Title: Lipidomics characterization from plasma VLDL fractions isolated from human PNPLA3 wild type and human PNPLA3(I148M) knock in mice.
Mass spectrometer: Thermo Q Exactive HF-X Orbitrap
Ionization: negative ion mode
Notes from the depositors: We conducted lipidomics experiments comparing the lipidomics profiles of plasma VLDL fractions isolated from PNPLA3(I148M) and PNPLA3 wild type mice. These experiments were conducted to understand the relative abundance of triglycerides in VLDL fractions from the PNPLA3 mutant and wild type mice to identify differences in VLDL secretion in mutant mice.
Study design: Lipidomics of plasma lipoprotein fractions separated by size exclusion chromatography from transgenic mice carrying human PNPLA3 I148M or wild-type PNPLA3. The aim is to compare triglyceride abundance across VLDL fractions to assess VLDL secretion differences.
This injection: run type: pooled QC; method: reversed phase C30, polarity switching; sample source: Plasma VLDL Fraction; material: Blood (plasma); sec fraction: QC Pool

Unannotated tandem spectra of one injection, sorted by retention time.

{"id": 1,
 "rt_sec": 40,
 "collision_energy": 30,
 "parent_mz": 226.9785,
 "ms2": [[141.8938, 36], [139.8961, 35], [127.8964, 99], [112.9846, 999], [68.9945, 198]]}

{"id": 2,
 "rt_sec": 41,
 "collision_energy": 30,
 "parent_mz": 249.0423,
 "ms2": [[249.0042, 7], [248.9735, 999], [248.9430, 6]]}

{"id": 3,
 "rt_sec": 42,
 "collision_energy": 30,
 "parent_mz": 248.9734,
 "ms2": [[249.0044, 8], [248.9735, 999], [248.9436, 5], [248.9015, 6]]}

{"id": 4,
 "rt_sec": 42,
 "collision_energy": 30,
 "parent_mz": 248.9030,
 "ms2": [[249.0042, 8], [248.9736, 999], [248.9433, 5], [248.8990, 6]]}

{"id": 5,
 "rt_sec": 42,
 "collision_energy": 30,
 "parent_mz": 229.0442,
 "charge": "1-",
 "ms2": [[182.9881, 91], [112.9846, 999], [68.9946, 233]]}

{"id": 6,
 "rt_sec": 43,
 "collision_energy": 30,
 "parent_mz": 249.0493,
 "ms2": [[249.0045, 7], [248.9735, 999], [248.9497, 7], [248.9436, 6]]}

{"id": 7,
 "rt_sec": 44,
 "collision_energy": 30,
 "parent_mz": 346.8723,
 "ms2": [[346.8722, 62], [248.9734, 999]]}

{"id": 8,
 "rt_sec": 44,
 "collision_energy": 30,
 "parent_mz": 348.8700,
 "ms2": [[348.8700, 62], [248.9735, 999]]}

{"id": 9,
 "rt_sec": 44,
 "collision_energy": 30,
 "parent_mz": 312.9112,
 "ms2": [[248.9736, 999], [114.9353, 856]]}

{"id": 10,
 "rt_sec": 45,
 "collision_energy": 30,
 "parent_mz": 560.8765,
 "ms2": [[523.0375, 53], [508.3822, 52], [471.9425, 154], [342.0140, 54], [337.9065, 705], [253.9019, 53], [248.9734, 999], [241.9052, 55], [220.9521, 410], [106.8618, 52]]}

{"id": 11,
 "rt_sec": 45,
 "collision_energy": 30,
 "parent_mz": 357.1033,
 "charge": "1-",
 "ms2": [[312.9113, 92], [248.9736, 999], [114.9353, 775], [112.9846, 162], [68.9945, 38]]}

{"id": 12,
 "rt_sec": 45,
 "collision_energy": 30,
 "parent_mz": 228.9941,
 "ms2": [[182.9881, 94], [112.9845, 999], [68.9945, 261]]}

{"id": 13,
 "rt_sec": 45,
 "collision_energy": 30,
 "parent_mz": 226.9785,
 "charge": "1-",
 "ms2": [[223.1154, 38], [158.9776, 34], [141.8939, 50], [127.8963, 110], [112.9846, 999], [68.9945, 260]]}

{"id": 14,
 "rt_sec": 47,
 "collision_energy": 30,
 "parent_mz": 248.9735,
 "ms2": [[249.0039, 7], [248.9735, 999], [248.9495, 6], [248.9428, 5]]}

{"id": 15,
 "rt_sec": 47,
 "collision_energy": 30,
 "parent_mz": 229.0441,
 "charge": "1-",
 "ms2": [[182.9881, 88], [112.9845, 999], [68.9945, 251]]}

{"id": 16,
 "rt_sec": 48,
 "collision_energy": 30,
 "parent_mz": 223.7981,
 "ms2": [[223.7981, 999], [125.8988, 925], [123.9011, 999]]}

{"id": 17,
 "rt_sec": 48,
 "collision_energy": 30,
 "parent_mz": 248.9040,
 "ms2": [[249.0044, 6], [248.9735, 999], [248.9494, 6], [248.9434, 8]]}

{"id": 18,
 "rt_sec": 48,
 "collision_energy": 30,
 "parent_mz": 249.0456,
 "ms2": [[249.0456, 6], [249.0044, 6], [248.9736, 999], [248.9495, 6], [248.9433, 8]]}

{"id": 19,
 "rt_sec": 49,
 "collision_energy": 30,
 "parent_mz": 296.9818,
 "ms2": [[112.9846, 999], [68.9945, 179]]}

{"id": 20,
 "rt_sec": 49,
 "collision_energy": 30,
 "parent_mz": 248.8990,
 "ms2": [[249.0041, 6], [248.9971, 5], [248.9735, 999], [248.9494, 6], [248.9430, 7], [248.9024, 5]]}

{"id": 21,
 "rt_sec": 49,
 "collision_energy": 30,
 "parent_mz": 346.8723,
 "ms2": [[346.8721, 64], [248.9735, 999]]}

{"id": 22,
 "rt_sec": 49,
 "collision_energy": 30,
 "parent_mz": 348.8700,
 "ms2": [[348.8699, 65], [248.9735, 999]]}

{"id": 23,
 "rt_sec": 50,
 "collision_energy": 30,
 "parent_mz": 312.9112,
 "ms2": [[248.9735, 999], [114.9352, 768]]}

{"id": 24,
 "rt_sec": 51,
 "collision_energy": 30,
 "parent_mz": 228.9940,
 "ms2": [[182.9880, 91], [112.9845, 999], [68.9945, 241]]}

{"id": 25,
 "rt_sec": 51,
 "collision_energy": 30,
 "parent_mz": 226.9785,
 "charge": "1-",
 "ms2": [[158.9778, 30], [141.8938, 34], [139.8960, 37], [127.8963, 102], [112.9845, 999], [68.9945, 222]]}

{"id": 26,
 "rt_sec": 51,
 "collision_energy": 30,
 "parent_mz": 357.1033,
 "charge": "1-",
 "ms2": [[312.9114, 78], [248.9735, 999], [220.9507, 35], [114.9353, 718], [112.9846, 148], [68.9945, 33]]}

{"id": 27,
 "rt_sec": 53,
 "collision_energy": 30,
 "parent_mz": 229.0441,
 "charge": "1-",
 "ms2": [[182.9881, 90], [112.9846, 999], [68.9945, 252]]}

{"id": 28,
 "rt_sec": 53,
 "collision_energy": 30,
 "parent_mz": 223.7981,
 "ms2": [[223.7981, 823], [128.9737, 31], [126.0296, 33], [125.8990, 759], [123.9012, 999], [112.9847, 44], [68.9397, 30], [65.9542, 31]]}

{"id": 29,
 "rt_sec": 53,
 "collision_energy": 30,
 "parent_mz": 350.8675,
 "ms2": [[350.8678, 64], [248.9735, 999]]}

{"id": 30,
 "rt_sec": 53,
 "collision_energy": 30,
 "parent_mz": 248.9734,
 "ms2": [[249.0035, 6], [248.9973, 6], [248.9735, 999], [248.9427, 6], [248.9038, 5]]}

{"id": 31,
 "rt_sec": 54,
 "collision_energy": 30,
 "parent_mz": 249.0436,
 "ms2": [[249.0455, 6], [249.0044, 6], [248.9735, 999], [248.9495, 6], [248.9434, 7]]}

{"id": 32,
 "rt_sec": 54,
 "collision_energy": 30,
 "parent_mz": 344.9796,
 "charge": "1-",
 "ms2": [[302.2250, 180], [280.9832, 999], [112.0812, 163], [101.9890, 171]]}

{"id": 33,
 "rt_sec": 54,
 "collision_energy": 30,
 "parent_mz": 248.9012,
 "ms2": [[249.0041, 7], [248.9735, 999], [248.9497, 6], [248.9430, 5]]}

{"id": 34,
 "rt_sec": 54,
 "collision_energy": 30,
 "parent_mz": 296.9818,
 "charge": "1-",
 "ms2": [[112.9845, 999], [68.9945, 173]]}

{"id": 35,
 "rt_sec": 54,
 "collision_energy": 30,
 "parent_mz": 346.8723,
 "ms2": [[346.8723, 66], [248.9735, 999]]}

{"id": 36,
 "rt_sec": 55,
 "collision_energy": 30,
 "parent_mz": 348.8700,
 "ms2": [[348.8700, 62], [248.9735, 999]]}

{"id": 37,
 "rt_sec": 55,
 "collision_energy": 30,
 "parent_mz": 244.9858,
 "ms2": [[180.9889, 999]]}

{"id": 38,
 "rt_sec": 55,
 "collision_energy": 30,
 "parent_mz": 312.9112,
 "ms2": [[248.9735, 999], [114.9353, 814]]}

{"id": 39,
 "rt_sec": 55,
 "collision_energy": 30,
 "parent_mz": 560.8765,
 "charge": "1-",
 "ms2": [[471.9432, 133], [337.9068, 796], [333.8222, 62], [248.9734, 999], [246.8106, 65], [220.9750, 65], [220.9616, 206], [220.9444, 276], [177.0647, 74], [131.1747, 68]]}

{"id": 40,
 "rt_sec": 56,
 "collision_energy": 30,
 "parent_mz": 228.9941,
 "ms2": [[182.9881, 91], [112.9845, 999], [68.9945, 260]]}

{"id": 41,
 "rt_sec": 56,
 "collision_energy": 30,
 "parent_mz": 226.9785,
 "ms2": [[141.8940, 30], [139.8961, 33], [127.8964, 105], [112.9846, 999], [68.9946, 205]]}

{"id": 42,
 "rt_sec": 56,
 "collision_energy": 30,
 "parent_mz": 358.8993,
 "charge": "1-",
 "ms2": [[314.9091, 88], [248.9735, 999], [116.9334, 680]]}

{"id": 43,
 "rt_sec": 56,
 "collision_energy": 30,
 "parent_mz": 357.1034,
 "ms2": [[312.9112, 86], [248.9735, 999], [114.9353, 735], [112.9845, 139], [68.9945, 36]]}

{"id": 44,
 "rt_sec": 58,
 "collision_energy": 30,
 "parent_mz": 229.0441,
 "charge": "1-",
 "ms2": [[182.9879, 167], [112.9845, 999], [68.9945, 213]]}

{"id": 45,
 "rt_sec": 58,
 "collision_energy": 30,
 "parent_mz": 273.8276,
 "ms2": [[273.8278, 149], [238.8584, 42], [179.8401, 999], [112.9845, 230], [68.9945, 32]]}

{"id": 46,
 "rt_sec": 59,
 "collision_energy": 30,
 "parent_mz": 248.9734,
 "ms2": [[249.0459, 6], [249.0041, 7], [248.9735, 999], [248.9432, 5]]}

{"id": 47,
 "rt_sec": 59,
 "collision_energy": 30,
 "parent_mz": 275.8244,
 "ms2": [[275.8246, 139], [240.8553, 33], [181.8371, 999], [112.9845, 203]]}

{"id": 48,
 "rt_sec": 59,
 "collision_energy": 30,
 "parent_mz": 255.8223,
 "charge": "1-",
 "ms2": [[219.8454, 999]]}

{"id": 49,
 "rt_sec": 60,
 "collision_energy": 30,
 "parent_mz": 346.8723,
 "ms2": [[346.8727, 47], [248.9735, 999]]}

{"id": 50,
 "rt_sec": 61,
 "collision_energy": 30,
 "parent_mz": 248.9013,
 "ms2": [[249.0043, 8], [248.9735, 999], [248.9434, 5]]}

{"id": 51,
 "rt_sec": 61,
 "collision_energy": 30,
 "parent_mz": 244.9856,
 "ms2": [[224.0748, 35], [180.9889, 999], [164.8354, 35]]}

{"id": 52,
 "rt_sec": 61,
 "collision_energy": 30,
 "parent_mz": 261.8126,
 "ms2": [[261.8117, 32], [246.8695, 105], [225.8349, 397], [223.8386, 999], [219.8454, 151], [194.0488, 122], [162.8387, 39], [160.8416, 39]]}

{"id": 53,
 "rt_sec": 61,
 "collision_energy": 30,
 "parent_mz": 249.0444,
 "ms2": [[249.0043, 5], [248.9972, 5], [248.9736, 999], [248.9494, 6], [248.9432, 8], [248.9016, 6]]}

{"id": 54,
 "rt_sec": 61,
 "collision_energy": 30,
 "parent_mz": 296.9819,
 "ms2": [[112.9846, 999], [102.9557, 81], [92.9269, 156], [68.9945, 217]]}

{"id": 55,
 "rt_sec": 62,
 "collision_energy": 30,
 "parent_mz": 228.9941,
 "ms2": [[182.9881, 372], [132.9910, 52], [112.9845, 999], [92.9269, 52], [68.9945, 180]]}

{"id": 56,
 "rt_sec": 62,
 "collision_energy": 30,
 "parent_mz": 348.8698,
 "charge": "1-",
 "ms2": [[348.8697, 62], [248.9735, 999]]}

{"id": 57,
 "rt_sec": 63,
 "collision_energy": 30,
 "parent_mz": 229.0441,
 "ms2": [[182.9882, 215], [132.9909, 37], [112.9846, 999], [68.9946, 215]]}

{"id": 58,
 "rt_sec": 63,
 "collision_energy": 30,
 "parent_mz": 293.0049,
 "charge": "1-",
 "ms2": [[236.1052, 72], [223.8190, 40], [221.1546, 60], [112.9845, 999], [68.9945, 228]]}

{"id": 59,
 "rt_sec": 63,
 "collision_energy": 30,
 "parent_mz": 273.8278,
 "ms2": [[273.8275, 150], [238.8588, 48], [223.8105, 42], [179.8400, 999], [160.8416, 38], [112.9846, 208], [68.9946, 32]]}

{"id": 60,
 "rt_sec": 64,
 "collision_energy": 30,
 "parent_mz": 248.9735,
 "ms2": [[249.0034, 6], [248.9974, 5], [248.9735, 999], [248.9425, 7], [248.9017, 6]]}
